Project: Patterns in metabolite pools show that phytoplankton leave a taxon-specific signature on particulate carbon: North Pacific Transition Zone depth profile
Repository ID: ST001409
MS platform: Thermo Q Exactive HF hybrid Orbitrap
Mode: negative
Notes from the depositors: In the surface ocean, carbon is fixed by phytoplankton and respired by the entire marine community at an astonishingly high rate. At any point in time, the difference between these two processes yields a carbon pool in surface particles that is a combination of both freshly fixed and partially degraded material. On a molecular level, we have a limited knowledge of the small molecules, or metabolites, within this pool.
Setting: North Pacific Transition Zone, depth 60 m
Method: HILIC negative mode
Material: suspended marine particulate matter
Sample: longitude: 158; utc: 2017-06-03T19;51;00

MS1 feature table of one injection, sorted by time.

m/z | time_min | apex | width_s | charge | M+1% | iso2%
122.951 | 13.62 | 9.1e4 | 11 | - | - | -
116.906 | 13.64 | 1.4e5 | 54 | - | - | -
88.003 | 13.64 | 7.5e4 | 15 | - | - | -
134.960 | 13.64 | 6.7e4 | 7 | - | - | -
199.170 | 13.65 | 8.6e4 | 8 | - | - | -
120.056 | 13.67 | 2.3e5 | 6 | - | - | -
148.051 | 13.67 | 2.1e5 | 15 | - | - | -
131.035 | 13.67 | 2.0e5 | 14 | - | - | -
133.051 | 13.67 | 1.5e5 | 7 | - | - | -
129.055 | 13.67 | 1.4e5 | 60 | - | - | -
100.985 | 13.67 | 1.3e5 | 23 | - | - | -
171.067 | 13.67 | 1.3e5 | 9 | - | - | -
150.067 | 13.67 | 1.3e5 | 7 | - | - | -
225.796 | 13.67 | 1.1e5 | 69 | - | - | -
96.953 | 13.67 | 9.5e4 | 11 | - | - | -
255.233 | 13.70 | 2.8e5 | 22 | - | - | -
134.894 | 13.73 | 8.1e4 | 6 | - | - | -
160.979 | 13.74 | 1.6e5 | 70 | - | - | -
115.075 | 13.77 | 3.2e5 | 126 | - | - | -
311.897 | 13.77 | 1.4e5 | 6 | - | - | -
227.542 | 13.79 | 1.8e5 | 18 | - | - | -
95.957 | 13.79 | 9.4e4 | 12 | - | - | -
121.029 | 13.80 | 3.4e5 | 17 | - | - | -
60.974 | 13.80 | 1.6e5 | 9 | - | - | -
118.040 | 13.80 | 1.3e5 | 6 | - | - | -
163.062 | 13.80 | 1.2e5 | 7 | - | - | -
95.024 | 13.82 | 1.5e5 | 15 | - | - | -
167.057 | 13.82 | 8.8e4 | 10 | - | - | -
61.027 | 13.83 | 3.0e5 | 13 | - | - | -
61.010 | 13.85 | 1.3e5 | 5 | - | - | -
226.054 | 13.85 | 9.3e4 | 9 | - | - | -
95.979 | 13.85 | 9.2e4 | 6 | - | - | -
103.988 | 13.85 | 8.2e4 | 15 | - | - | -
104.985 | 13.86 | 1.3e5 | 5 | - | - | -
138.019 | 13.86 | 8.5e4 | 6 | - | - | -
268.071 | 13.88 | 7.5e4 | 11 | - | - | -
212.835 | 13.89 | 2.2e5 | 86 | - | - | -
115.003 | 13.89 | 1.1e5 | 20 | - | - | -
214.833 | 13.91 | 2.8e5 | 45 | - | - | -
191.975 | 13.91 | 2.2e5 | 42 | - | - | -
114.919 | 13.91 | 7.4e4 | 7 | - | - | -
137.940 | 13.92 | 1.1e5 | 11 | - | - | -
60.948 | 13.94 | 3.4e5 | 15 | - | - | -
61.036 | 13.94 | 2.4e5 | 15 | - | - | -
227.542 | 13.94 | 2.0e5 | 6 | - | - | -
157.015 | 13.94 | 1.6e5 | 16 | - | - | -
105.045 | 13.94 | 1.3e5 | 5 | - | - | -
311.898 | 13.94 | 1.1e5 | 7 | - | - | -
82.040 | 13.94 | 7.9e4 | 5 | - | - | -
116.934 | 13.95 | 4.6e5 | 161 | - | - | -
61.017 | 13.95 | 4.1e5 | 7 | - | - | -
103.003 | 13.95 | 2.8e5 | 9 | - | - | -
61.009 | 13.97 | 1.5e5 | 10 | - | - | -
110.925 | 13.98 | 4.7e5 | 13 | - | - | -
145.051 | 13.98 | 3.4e5 | 6 | - | - | -
61.027 | 13.98 | 3.1e5 | 21 | - | - | -
151.950 | 13.98 | 1.1e5 | 10 | - | - | -
163.062 | 13.98 | 1.1e5 | 5 | - | - | -
123.055 | 13.98 | 8.6e4 | 13 | - | - | -
60.957 | 14.01 | 2.8e5 | 26 | - | - | -
88.003 | 14.04 | 1.1e5 | 23 | - | - | -
101.023 | 14.06 | 1.9e5 | 39 | - | - | -
311.898 | 14.07 | 1.2e5 | 21 | - | - | -
118.040 | 14.07 | 1.2e5 | 8 | - | - | -
171.138 | 14.07 | 1.2e5 | 67 | - | - | -
350.868 | 14.07 | 1.1e5 | 21 | - | - | -
95.957 | 14.07 | 7.6e4 | 7 | - | - | -
81.045 | 14.09 | 1.7e5 | 19 | - | - | -
148.051 | 14.09 | 1.6e5 | 15 | - | - | -
134.035 | 14.09 | 1.3e5 | 24 | - | - | -
107.024 | 14.09 | 1.1e5 | 10 | - | - | -
111.926 | 14.09 | 6.6e4 | 8 | - | - | -
61.009 | 14.11 | 1.4e5 | 13 | - | - | -
216.830 | 14.11 | 1.2e5 | 28 | - | - | -
115.039 | 14.12 | 2.8e5 | 153 | - | - | -
136.051 | 14.12 | 1.6e5 | 8 | - | - | -
121.051 | 14.12 | 1.4e5 | 7 | - | - | -
130.040 | 14.12 | 1.3e5 | 6 | - | - | -
105.045 | 14.12 | 1.3e5 | 6 | - | - | -
98.024 | 14.12 | 1.2e5 | 50 | - | - | -
163.062 | 14.12 | 1.2e5 | 7 | - | - | -
171.067 | 14.12 | 1.1e5 | 14 | - | - | -
95.024 | 14.12 | 1.1e5 | 6 | - | - | -
131.035 | 14.12 | 1.1e5 | 7 | - | - | -
133.051 | 14.12 | 1.0e5 | 5 | - | - | -
132.056 | 14.15 | 4.2e5 | 18 | - | - | -
150.067 | 14.15 | 1.1e5 | 7 | - | - | -
104.985 | 14.15 | 1.0e5 | 7 | - | - | -
192.972 | 14.17 | 2.5e5 | 65 | - | - | -
82.029 | 14.17 | 1.6e5 | 21 | - | - | -
143.107 | 14.18 | 2.0e5 | 25 | - | - | -
86.024 | 14.18 | 1.4e5 | 21 | - | - | -
85.028 | 14.18 | 1.2e5 | 7 | - | - | -
172.976 | 14.20 | 1.1e5 | 8 | - | - | -
101.060 | 14.21 | 2.1e5 | 56 | - | - | -
170.996 | 14.24 | 9.1e4 | 18 | - | - | -
89.023 | 14.26 | 1.6e5 | 33 | - | - | -
184.007 | 14.26 | 1.2e5 | 25 | - | - | -
156.000 | 14.26 | 1.2e5 | 53 | - | - | -
206.952 | 14.26 | 1.1e5 | 17 | - | - | -
148.051 | 14.27 | 1.5e5 | 9 | - | - | -
101.035 | 14.27 | 1.4e5 | 35 | - | - | -
135.982 | 14.27 | 9.3e4 | 7 | - | - | -
100.039 | 14.27 | 8.2e4 | 9 | - | - | -
148.961 | 14.30 | 2.5e5 | 116 | - | - | -
72.992 | 14.33 | 1.3e5 | 8 | - | - | -
226.054 | 14.35 | 9.6e4 | 10 | - | - | -
123.055 | 14.35 | 9.2e4 | 12 | - | - | -
114.019 | 14.35 | 9.2e4 | 9 | - | - | -
129.091 | 14.36 | 1.5e5 | 40 | - | - | -
82.040 | 14.36 | 1.3e5 | 24 | - | - | -
121.051 | 14.36 | 1.0e5 | 8 | - | - | -
124.051 | 14.36 | 8.6e4 | 9 | - | - | -
190.975 | 14.38 | 4.3e5 | 117 | - | - | -
136.051 | 14.38 | 1.1e5 | 5 | - | - | -
159.067 | 14.38 | 1.1e5 | 6 | - | - | -
88.003 | 14.38 | 8.7e4 | 9 | - | - | -
61.017 | 14.42 | 4.3e5 | 23 | - | - | -
112.998 | 14.42 | 1.0e5 | 32 | - | - | -
164.934 | 14.45 | 4.7e5 | 5 | - | - | -
75.008 | 14.45 | 2.8e5 | 53 | - | - | -
61.036 | 14.48 | 2.5e5 | 10 | - | - | -
145.051 | 14.50 | 3.7e5 | 6 | - | - | -
174.937 | 14.51 | 3.3e5 | 6 | - | - | -
392.859 | 14.51 | 3.2e5 | 7 | - | - | -
100.954 | 14.53 | 3.8e5 | 13 | - | - | -
60.870 | 14.56 | 4.5e5 | 16 | - | - | -
194.229 | 14.56 | 2.6e5 | 5 | - | - | -
533.770 | 14.57 | 3.6e5 | 32 | - | - | -
336.835 | 14.57 | 2.2e5 | 7 | - | - | -
255.234 | 14.60 | 2.7e5 | 4 | - | - | -
627.791 | 14.62 | 4.5e5 | 33 | - | - | -
850.839 | 14.62 | 3.0e5 | 4 | - | - | -
96.934 | 14.63 | 3.8e5 | 15 | - | - | -
332.838 | 14.65 | 3.5e5 | 13 | - | - | -
512.797 | 14.65 | 3.1e5 | 6 | - | - | -
428.810 | 14.65 | 3.1e5 | 30 | - | - | -
759.812 | 14.65 | 2.7e5 | 10 | - | - | -
740.788 | 14.66 | 3.9e5 | 21 | - | - | -
87.044 | 14.66 | 2.5e5 | 8 | - | - | -
178.912 | 14.71 | 3.9e5 | 29 | - | - | -
75.008 | 14.71 | 3.5e5 | 11 | - | - | -
752.873 | 14.71 | 2.4e5 | 8 | - | - | -
194.978 | 14.71 | 2.4e5 | 15 | - | - | -
227.536 | 14.72 | 4.4e5 | 13 | - | - | -
103.039 | 14.72 | 3.8e5 | 35 | - | - | -
60.957 | 14.72 | 3.2e5 | 33 | - | - | -
88.003 | 14.75 | 3.9e5 | 70 | - | - | -
195.629 | 14.77 | 2.0e5 | 8 | - | - | -
644.818 | 14.78 | 4.0e5 | 24 | - | - | -
255.233 | 14.80 | 3.9e5 | 10 | - | - | -
78.918 | 14.81 | 3.8e5 | 21 | - | - | -
512.797 | 14.81 | 2.6e5 | 14 | - | - | -
61.036 | 14.87 | 3.1e5 | 39 | - | - | -
232.874 | 14.89 | 4.4e5 | 57 | - | - | -
332.838 | 14.90 | 3.2e5 | 24 | - | - | -
61.027 | 14.92 | 3.2e5 | 27 | - | - | -
316.872 | 14.95 | 2.2e5 | 6 | - | - | -
60.975 | 14.96 | 1.8e5 | 10 | - | - | -
87.008 | 14.98 | 2.7e5 | 6 | - | - | -
283.265 | 14.98 | 2.4e5 | 93 | - | - | -
308.048 | 14.98 | 2.4e5 | 39 | - | - | -
89.023 | 14.99 | 2.1e5 | 8 | - | - | -
91.021 | 15.01 | 3.3e5 | 15 | - | - | -
255.233 | 15.02 | 3.4e5 | 22 | - | - | -
60.948 | 15.04 | 4.0e5 | 36 | - | - | -
132.056 | 15.07 | 4.4e5 | 5 | - | - | -
428.810 | 15.08 | 1.9e5 | 11 | - | - | -
337.835 | 15.10 | 1.5e5 | 9 | - | - | -
96.910 | 15.11 | 4.0e5 | 6 | - | - | -
127.896 | 15.14 | 3.4e5 | 41 | - | - | -
435.802 | 15.14 | 2.0e5 | 30 | - | - | -
61.027 | 15.16 | 3.3e5 | 7 | - | - | -
262.903 | 15.17 | 4.5e5 | 24 | - | - | -
145.051 | 15.19 | 4.4e5 | 5 | - | - | -
338.831 | 15.19 | 2.4e5 | 14 | - | - | -
336.834 | 15.22 | 4.3e5 | 31 | - | - | -
61.037 | 15.25 | 1.8e5 | 8 | - | - | -
60.974 | 15.26 | 1.6e5 | 8 | - | - | -
97.009 | 15.29 | 4.6e5 | 8 | - | - | -
97.965 | 15.29 | 1.3e5 | 6 | - | - | -
274.888 | 15.32 | 2.5e5 | 26 | - | - | -
249.977 | 15.32 | 2.5e5 | 33 | - | - | -
256.877 | 15.34 | 4.3e5 | 15 | - | - | -
96.714 | 15.34 | 3.4e5 | 6 | - | - | -
60.979 | 15.35 | 1.7e5 | 5 | - | - | -
61.008 | 15.35 | 1.5e5 | 13 | - | - | -
155.906 | 15.35 | 1.3e5 | 11 | - | - | -
221.800 | 15.38 | 1.1e5 | 10 | - | - | -
136.862 | 15.41 | 1.4e5 | 8 | - | - | -
210.908 | 15.41 | 1.2e5 | 7 | - | - | -
258.875 | 15.41 | 1.1e5 | 7 | - | - | -
214.081 | 15.41 | 8.2e4 | 8 | - | - | -
214.833 | 15.43 | 3.5e5 | 42 | - | - | -
120.954 | 15.43 | 1.1e5 | 20 | - | - | -
82.029 | 15.44 | 1.6e5 | 15 | - | - | -
117.040 | 15.44 | 1.3e5 | 10 | - | - | -
326.849 | 15.46 | 1.1e5 | 9 | - | - | -
130.040 | 15.47 | 1.0e5 | 8 | - | - | -
171.138 | 15.47 | 9.2e4 | 5 | - | - | -
72.992 | 15.49 | 9.8e4 | 13 | - | - | -
148.051 | 15.50 | 2.7e5 | 4 | - | - | -
121.029 | 15.50 | 2.6e5 | 75 | - | - | -
133.051 | 15.50 | 1.5e5 | 5 | - | - | -
121.044 | 15.50 | 1.4e5 | 15 | - | - | -
123.055 | 15.50 | 1.4e5 | 5 | - | - | -
91.039 | 15.50 | 8.1e4 | 7 | - | - | -
68.013 | 15.52 | 3.5e5 | 8 | - | - | -
174.937 | 15.52 | 3.1e5 | 25 | - | - | -
82.040 | 15.52 | 1.9e5 | 8 | - | - | -
98.973 | 15.52 | 1.9e5 | 29 | - | - | -
171.067 | 15.52 | 1.7e5 | 5 | - | - | -
227.536 | 15.55 | 1.7e5 | 9 | - | - | -
134.864 | 15.56 | 2.7e5 | 37 | - | - | -
184.007 | 15.56 | 1.1e5 | 32 | - | - | -
99.969 | 15.56 | 9.1e4 | 11 | - | - | -
94.956 | 15.58 | 3.2e5 | 57 | - | - | -
110.925 | 15.58 | 1.3e5 | 13 | - | - | -
138.019 | 15.58 | 1.0e5 | 10 | - | - | -
132.867 | 15.59 | 3.1e5 | 47 | - | - | -
223.798 | 15.59 | 1.5e5 | 53 | - | - | -
105.935 | 15.59 | 1.4e5 | 23 | - | - | -
60.870 | 15.61 | 4.6e5 | 8 | - | - | -
61.027 | 15.61 | 3.0e5 | 34 | - | - | -
155.906 | 15.61 | 1.3e5 | 8 | - | - | -
61.009 | 15.62 | 1.8e5 | 17 | - | - | -
93.008 | 15.62 | 1.4e5 | 8 | - | - | -
112.922 | 15.64 | 1.3e5 | 15 | - | - | -
348.870 | 15.67 | 4.4e5 | 35 | - | - | -
61.036 | 15.67 | 1.8e5 | 11 | - | - | -
60.948 | 15.67 | 1.7e5 | 13 | - | - | -
61.010 | 15.67 | 1.7e5 | 18 | - | - | -
60.978 | 15.67 | 1.6e5 | 35 | - | - | -
287.850 | 15.67 | 1.3e5 | 5 | - | - | -
337.834 | 15.67 | 1.2e5 | 6 | - | - | -
110.035 | 15.69 | 1.6e5 | 25 | - | - | -
82.040 | 15.69 | 1.5e5 | 21 | - | - | -
436.800 | 15.69 | 1.2e5 | 8 | - | - | -
99.019 | 15.69 | 1.2e5 | 5 | - | - | -
134.035 | 15.70 | 2.7e5 | 11 | - | - | -
123.055 | 15.70 | 2.1e5 | 8 | - | - | -
163.062 | 15.70 | 2.1e5 | 6 | - | - | -
81.045 | 15.70 | 1.9e5 | 18 | - | - | -
95.024 | 15.70 | 1.7e5 | 17 | - | - | -
108.019 | 15.70 | 1.6e5 | 4 | - | - | -
150.067 | 15.70 | 1.4e5 | 24 | - | - | -
226.054 | 15.70 | 1.2e5 | 28 | - | - | -
100.039 | 15.70 | 1.1e5 | 15 | - | - | -
121.040 | 15.70 | 9.9e4 | 8 | - | - | -
136.862 | 15.70 | 9.0e4 | 12 | - | - | -
145.051 | 15.72 | 4.5e5 | 5 | - | - | -
91.029 | 15.72 | 4.1e5 | 5 | - | - | -
92.024 | 15.72 | 3.2e5 | 7 | - | - | -
131.036 | 15.72 | 3.0e5 | 11 | - | - | -
136.051 | 15.72 | 2.8e5 | 10 | - | - | -
118.040 | 15.72 | 2.7e5 | 7 | - | - | -
97.972 | 15.72 | 2.4e5 | 40 | - | - | -
120.056 | 15.72 | 2.4e5 | 21 | - | - | -
121.051 | 15.72 | 2.3e5 | 5 | - | - | -
157.051 | 15.72 | 2.2e5 | 5 | - | - | -
171.067 | 15.72 | 1.9e5 | 6 | - | - | -
152.947 | 15.72 | 1.2e5 | 16 | - | - | -
114.019 | 15.72 | 1.0e5 | 9 | - | - | -
277.865 | 15.73 | 1.8e5 | 9 | - | - | -
435.803 | 15.73 | 1.1e5 | 9 | - | - | -
173.083 | 15.73 | 9.4e4 | 6 | - | - | -
143.071 | 15.73 | 7.3e4 | 8 | - | - | -
60.957 | 15.75 | 2.4e5 | 6 | - | - | -
171.138 | 15.75 | 1.2e5 | 17 | - | - | -
72.992 | 15.75 | 1.1e5 | 14 | - | - | -
61.002 | 15.76 | 3.7e5 | 10 | - | - | -
276.866 | 15.76 | 1.0e5 | 18 | - | - | -
60.967 | 15.78 | 3.4e5 | 5 | - | - | -
128.967 | 15.78 | 1.5e5 | 15 | - | - | -
93.960 | 15.78 | 1.4e5 | 68 | - | - | -
216.830 | 15.78 | 1.1e5 | 39 | - | - | -
308.049 | 15.81 | 1.1e5 | 14 | - | - | -
177.078 | 15.81 | 7.7e4 | 8 | - | - | -
88.987 | 15.84 | 3.3e5 | 22 | - | - | -
227.536 | 15.84 | 1.9e5 | 14 | - | - | -
150.950 | 15.85 | 1.7e5 | 141 | - | - | -
176.932 | 15.85 | 1.2e5 | 19 | - | - | -
316.861 | 15.85 | 9.2e4 | 11 | - | - | -
108.937 | 15.85 | 7.6e4 | 8 | - | - | -
107.024 | 15.87 | 1.1e5 | 9 | - | - | -
199.170 | 15.87 | 8.2e4 | 5 | - | - | -
118.903 | 15.88 | 1.3e5 | 80 | - | - | -
221.801 | 15.88 | 1.2e5 | 14 | - | - | -
112.922 | 15.88 | 1.2e5 | 17 | - | - | -
120.954 | 15.88 | 1.1e5 | 32 | - | - | -
60.948 | 15.93 | 3.2e5 | 10 | - | - | -
314.830 | 15.93 | 1.3e5 | 18 | - | - | -
108.019 | 15.93 | 1.1e5 | 7 | - | - | -
61.027 | 15.94 | 2.8e5 | 35 | - | - | -
98.024 | 15.94 | 1.9e5 | 45 | - | - | -
160.892 | 15.94 | 1.4e5 | 20 | - | - | -
196.923 | 15.94 | 1.3e5 | 15 | - | - | -
186.078 | 15.94 | 1.1e5 | 7 | - | - | -
242.873 | 15.96 | 1.3e5 | 9 | - | - | -
435.802 | 15.96 | 7.3e4 | 8 | - | - | -
237.871 | 15.97 | 1.5e5 | 30 | - | - | -
322.830 | 15.97 | 1.1e5 | 13 | - | - | -
238.870 | 15.99 | 2.2e5 | 15 | - | - | -
274.888 | 15.99 | 1.4e5 | 12 | - | - | -
160.979 | 15.99 | 1.2e5 | 18 | - | - | -
319.829 | 15.99 | 9.5e4 | 9 | - | - | -
192.972 | 16.00 | 7.7e4 | 12 | - | - | -
221.801 | 16.00 | 7.4e4 | 5 | - | - | -
320.828 | 16.02 | 2.1e5 | 17 | - | - | -
161.893 | 16.02 | 1.0e5 | 11 | - | - | -
316.828 | 16.02 | 9.7e4 | 25 | - | - | -
91.039 | 16.02 | 9.1e4 | 7 | - | - | -
337.835 | 16.02 | 8.1e4 | 8 | - | - | -
317.829 | 16.03 | 1.8e5 | 20 | - | - | -
318.828 | 16.03 | 1.5e5 | 19 | - | - | -
159.893 | 16.03 | 1.5e5 | 18 | - | - | -
156.894 | 16.03 | 1.4e5 | 21 | - | - | -
99.969 | 16.03 | 9.0e4 | 12 | - | - | -
240.871 | 16.05 | 2.4e5 | 19 | - | - | -
171.139 | 16.05 | 1.2e5 | 16 | - | - | -
162.893 | 16.08 | 2.7e5 | 18 | - | - | -
234.872 | 16.08 | 1.5e5 | 19 | - | - | -
152.947 | 16.08 | 1.2e5 | 7 | - | - | -
127.896 | 16.09 | 2.6e5 | 25 | - | - | -
129.055 | 16.09 | 1.7e5 | 48 | - | - | -
60.980 | 16.09 | 1.6e5 | 12 | - | - | -
61.008 | 16.11 | 1.9e5 | 21 | - | - | -
107.024 | 16.11 | 1.8e5 | 8 | - | - | -
147.067 | 16.11 | 1.2e5 | 6 | - | - | -
60.974 | 16.12 | 1.7e5 | 21 | - | - | -
60.957 | 16.14 | 2.9e5 | 15 | - | - | -
171.067 | 16.14 | 2.0e5 | 9 | - | - | -
140.965 | 16.14 | 8.1e4 | 15 | - | - | -
61.009 | 16.15 | 1.8e5 | 37 | - | - | -
187.062 | 16.15 | 8.7e4 | 4 | - | - | -
227.540 | 16.17 | 1.8e5 | 22 | - | - | -
82.040 | 16.19 | 1.9e5 | 34 | - | - | -
72.992 | 16.19 | 1.6e5 | 7 | - | - | -
252.922 | 16.19 | 1.4e5 | 23 | - | - | -
189.078 | 16.19 | 1.4e5 | 6 | - | - | -
110.035 | 16.19 | 1.1e5 | 10 | - | - | -
125.035 | 16.19 | 1.1e5 | 35 | - | - | -
138.066 | 16.19 | 7.2e4 | 7 | - | - | -
116.934 | 16.22 | 3.3e5 | 8 | - | - | -
102.055 | 16.22 | 7.3e4 | 8 | - | - | -
276.866 | 16.23 | 1.1e5 | 7 | - | - | -
176.932 | 16.23 | 1.0e5 | 15 | - | - | -
138.937 | 16.25 | 3.6e5 | 33 | - | - | -
134.894 | 16.25 | 2.1e5 | 20 | - | - | -
96.008 | 16.25 | 9.6e4 | 7 | - | - | -
96.942 | 16.25 | 7.2e4 | 8 | - | - | -
112.998 | 16.28 | 1.4e5 | 102 | - | - | -
112.922 | 16.31 | 9.4e4 | 9 | - | - | -
99.019 | 16.32 | 1.9e5 | 20 | - | - | -
114.019 | 16.32 | 1.6e5 | 29 | - | - | -
134.035 | 16.34 | 3.7e5 | 25 | - | - | -
136.051 | 16.34 | 3.7e5 | 7 | - | - | -
163.062 | 16.34 | 3.6e5 | 8 | - | - | -
120.056 | 16.34 | 3.6e5 | 10 | - | - | -
105.045 | 16.34 | 3.5e5 | 6 | - | - | -
118.040 | 16.34 | 3.5e5 | 7 | - | - | -
122.035 | 16.34 | 3.5e5 | 10 | - | - | -
68.013 | 16.34 | 3.4e5 | 10 | - | - | -
130.040 | 16.34 | 3.0e5 | 12 | - | - | -
121.040 | 16.34 | 2.6e5 | 6 | - | - | -
93.008 | 16.34 | 2.5e5 | 3 | - | - | -
65.013 | 16.34 | 2.4e5 | 13 | - | - | -
186.078 | 16.34 | 2.4e5 | 8 | - | - | -
157.051 | 16.34 | 2.4e5 | 12 | - | - | -
175.062 | 16.34 | 2.1e5 | 7 | - | - | -
95.024 | 16.34 | 2.1e5 | 11 | - | - | -
159.067 | 16.34 | 2.0e5 | 13 | - | - | -
150.067 | 16.34 | 2.0e5 | 27 | - | - | -
137.035 | 16.34 | 2.0e5 | 8 | - | - | -
66.009 | 16.34 | 1.8e5 | 8 | - | - | -
189.078 | 16.34 | 1.7e5 | 11 | - | - | -
147.067 | 16.34 | 1.6e5 | 12 | - | - | -
124.051 | 16.34 | 1.5e5 | 40 | - | - | -
184.007 | 16.34 | 1.3e5 | 9 | - | - | -
149.046 | 16.34 | 1.0e5 | 15 | - | - | -
121.051 | 16.35 | 2.5e5 | 12 | - | - | -
65.997 | 16.35 | 2.1e5 | 15 | - | - | -
133.051 | 16.35 | 2.0e5 | 15 | - | - | -
108.019 | 16.35 | 1.7e5 | 10 | - | - | -
156.894 | 16.35 | 1.5e5 | 8 | - | - | -
81.045 | 16.37 | 2.3e5 | 26 | - | - | -
125.035 | 16.37 | 1.6e5 | 8 | - | - | -
60.975 | 16.37 | 1.5e5 | 23 | - | - | -
213.073 | 16.37 | 1.2e5 | 8 | - | - | -
210.908 | 16.38 | 1.2e5 | 9 | - | - | -
72.992 | 16.41 | 1.7e5 | 12 | - | - | -
238.870 | 16.41 | 1.5e5 | 15 | - | - | -
152.947 | 16.41 | 1.2e5 | 8 | - | - | -
108.936 | 16.41 | 7.6e4 | 11 | - | - | -
116.934 | 16.43 | 4.3e5 | 41 | - | - | -
112.985 | 16.44 | 1.5e5 | 65 | - | - | -
105.935 | 16.44 | 1.4e5 | 24 | - | - | -
192.972 | 16.44 | 8.7e4 | 4 | - | - | -
227.539 | 16.46 | 2.0e5 | 11 | - | - | -
61.003 | 16.49 | 3.3e5 | 18 | - | - | -
